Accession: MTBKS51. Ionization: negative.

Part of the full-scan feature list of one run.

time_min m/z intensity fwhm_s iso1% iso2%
0.70 501.927 1.5e2 4 - -
0.71 288.940 4.4e2 5 22 -
0.71 500.925 2.8e2 3 - -
0.71 502.920 2.0e2 3 - -
0.71 517.905 1.5e2 3 - -
0.71 630.879 1.3e2 3 - -
0.71 388.941 1.1e2 2 - -
0.72 272.962 5.7e2 5 - -
0.72 402.920 3.2e2 4 35 -
0.72 114.990 2.8e2 6 - -
0.72 174.959 2.6e2 5 - -
0.72 274.963 2.1e2 4 24 -
0.72 273.966 2.0e2 4 - -
0.72 518.897 1.6e2 4 - -
0.72 532.875 1.5e2 3 41 43
0.72 304.917 1.2e2 4 - -
0.72 418.896 1.0e2 4 - -
0.72 646.855 9.5e1 3 57 -
0.72 631.877 9.4e1 3 - -
0.75 442.879 1.4e2 2 - -
0.76 242.942 7.1e2 3 - -
0.76 158.980 6.4e2 6 21 18
0.76 326.905 5.6e2 2 - -
0.76 410.867 4.9e2 2 - -
0.76 328.905 1.7e2 2 - -
0.76 244.944 1.5e2 2 - -
0.77 296.885 1.3e3 4 - -
0.77 131.085 1.9e2 6 - -
0.77 382.971 1.8e2 2 - -
0.77 466.931 1.3e2 2 - -
0.78 380.845 1.4e3 3 - -
0.78 548.767 1.2e3 3 9 50
0.78 464.807 1.1e3 3 - -
0.78 632.730 1.0e3 3 - -
0.78 716.690 9.3e2 3 - -
0.78 800.653 9.2e2 3 13 80
0.78 884.615 6.9e2 3 - -
0.78 634.731 5.9e2 3 - -
0.78 886.622 5.9e2 3 - -
0.78 718.692 5.6e2 3 - -
0.78 1054.543 5.2e2 3 24 -
0.78 968.575 5.2e2 2 - -
0.78 382.848 5.0e2 4 - -
0.78 466.807 4.8e2 3 - -
0.78 1052.536 4.8e2 2 - -
0.78 1222.476 4.4e2 2 - -
0.78 298.886 4.2e2 4 - -
0.78 1136.503 3.9e2 2 45 -
0.78 1220.461 3.4e2 2 - -
0.78 804.653 2.5e2 2 - -
0.78 1389.379 1.3e2 4 - -
0.78 112.988 1.1e2 3 - -
0.78 280.914 9.3e1 2 - -
0.79 1351.397 1.2e2 4 - -
0.79 214.924 1.1e2 3 - -
0.79 129.968 8.9e1 3 - -
0.79 806.610 1.3e3 2 - -
0.79 890.573 8.8e2 2 - -
0.79 722.648 8.7e2 2 - -
0.79 892.575 7.9e2 2 - -
0.79 554.727 6.9e2 3 - -
0.79 976.537 5.8e2 3 - -
0.79 640.687 4.8e2 2 - -
0.79 212.925 4.5e2 3 - -
0.79 810.608 3.3e2 3 - -
0.79 1062.506 2.4e2 2 - -
0.80 128.960 3.1e3 4 - -
0.80 302.843 8.9e2 2 - -
0.80 644.650 5.2e2 2 - -
0.80 560.690 4.9e2 2 - -
0.80 130.961 2.9e2 4 - -
0.80 388.806 2.8e2 2 - -
0.80 1268.431 8.9e1 3 - -
0.81 257.072 3.1e2 3 - -
0.81 333.063 2.5e2 7 - -
0.82 173.106 6.1e2 3 - -
0.83 131.047 9.7e2 2 - -
0.83 104.036 6.3e2 2 - -
0.84 132.033 7.4e2 2 - -
0.84 127.053 2.8e2 3 - -
0.84 128.039 1.0e2 4 - -
0.85 162.940 3.1e3 2 - -
0.85 245.046 4.0e2 6 - -
0.85 208.060 3.7e2 2 - -
0.85 164.943 3.2e2 3 - -
0.85 364.847 3.6e2 2 - -
0.85 538.730 3.1e2 2 - -
0.85 639.684 3.0e2 2 - -
0.85 465.798 2.5e2 2 - -
0.85 399.826 2.1e2 2 - -
0.85 263.895 1.5e2 2 - -
0.85 434.807 1.5e2 2 - -
0.85 535.757 1.5e2 2 - -
0.85 469.786 8.2e1 4 - -
0.86 703.960 1.2e2 4 - -
0.86 195.053 9.2e1 3 - -
0.86 738.926 7.8e1 5 - -
0.89 603.004 1.3e2 6 - -
0.91 316.745 2.0e2 6 - -
0.91 318.744 9.0e1 4 - -
